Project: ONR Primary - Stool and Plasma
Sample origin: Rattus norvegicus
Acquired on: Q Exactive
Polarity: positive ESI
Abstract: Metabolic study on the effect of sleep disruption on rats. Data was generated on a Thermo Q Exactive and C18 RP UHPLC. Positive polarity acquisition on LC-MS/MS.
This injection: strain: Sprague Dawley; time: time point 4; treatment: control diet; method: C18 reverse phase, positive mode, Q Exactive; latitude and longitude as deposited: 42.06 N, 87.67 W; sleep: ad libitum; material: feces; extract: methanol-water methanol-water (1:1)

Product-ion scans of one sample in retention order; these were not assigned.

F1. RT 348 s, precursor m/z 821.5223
447.242  100,
429.228  32,
448.244  18,
465.253  11,
430.236  10,
623.086  6,
382.685  6,
107.110  5,
318.315  5,
348.104  5,
191.063  5,
240.008  5,
79.873  5

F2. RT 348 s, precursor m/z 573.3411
202.084  100,
315.168  70,
327.168  33,
148.073  22,
146.058  18,
573.337  12,
281.163  9,
66.015  4,
53.950  4

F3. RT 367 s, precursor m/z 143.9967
84.960  100,
122.019  59,
121.966  42,
79.018  39,
88.024  37,
102.971  31,
56.966  13,
120.981  11,
62.930  8,
70.013  6,
97.008  6,
134.013  5,
60.958  5,
111.092  3

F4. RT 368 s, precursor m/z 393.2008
393.201  100,
229.117  48,
152.107  10,
231.766  5,
286.331  5,
196.809  5,
69.940  5

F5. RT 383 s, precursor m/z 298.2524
298.253  100,
266.067  11,
57.071  6,
81.070  4,
91.902  4,
200.858  4,
274.784  4,
275.713  4,
170.979  4,
248.921  4,
82.035  4

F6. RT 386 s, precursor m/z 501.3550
501.357  100,
165.823  6,
51.079  6

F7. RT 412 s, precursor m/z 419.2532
419.253  100,
165.055  16,
238.076  5,
281.916  5,
142.095  4,
339.382  4

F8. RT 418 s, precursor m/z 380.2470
339.221  100,
357.231  64,
321.209  32,
80.948  10,
340.224  8,
358.236  6,
337.067  4,
364.268  4,
375.245  4,
107.086  4,
242.761  4,
339.183  4,
326.188  4

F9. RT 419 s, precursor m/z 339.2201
339.221  100,
321.210  35,
56.965  4,
239.219  3,
219.024  3,
199.026  3,
159.105  3,
97.974  3,
60.946  3

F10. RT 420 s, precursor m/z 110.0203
87.005  100,
96.010  17,
67.055  8,
88.005  6,
97.010  6,
77.999  5,
72.938  5,
81.070  3,
90.948  2,
55.055  2,
86.007  2,
93.045  2,
68.943  2,
69.071  2

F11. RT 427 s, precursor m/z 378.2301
355.216  100,
337.206  32,
373.226  18,
356.219  10,
378.232  6,
165.888  3,
162.883  3,
119.024  3

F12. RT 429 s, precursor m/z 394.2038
371.188  100,
353.177  33,
70.066  16,
351.161  12,
369.173  11,
372.196  9,
223.261  5

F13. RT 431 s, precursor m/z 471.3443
471.344  100,
369.278  9,
343.223  5,
284.853  4,
220.279  4,
72.971  4,
160.168  3

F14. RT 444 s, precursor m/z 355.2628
355.260  100,
213.164  17,
107.086  16,
145.101  12,
159.117  11,
133.101  10,
161.133  10,
337.254  9,
93.070  9,
95.086  9,
100.076  8,
95.016  8,
119.085  8,
147.117  8

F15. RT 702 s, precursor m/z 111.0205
70.066  100,
69.046  82,
83.061  54

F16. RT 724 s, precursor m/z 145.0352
122.020  100,
121.966  67,
84.960  45,
102.971  12,
62.930  11,
97.008  8,
103.956  6,
120.981  5,
145.036  5,
56.966  3,
134.013  3,
140.030  3,
116.002  2,
104.009  2
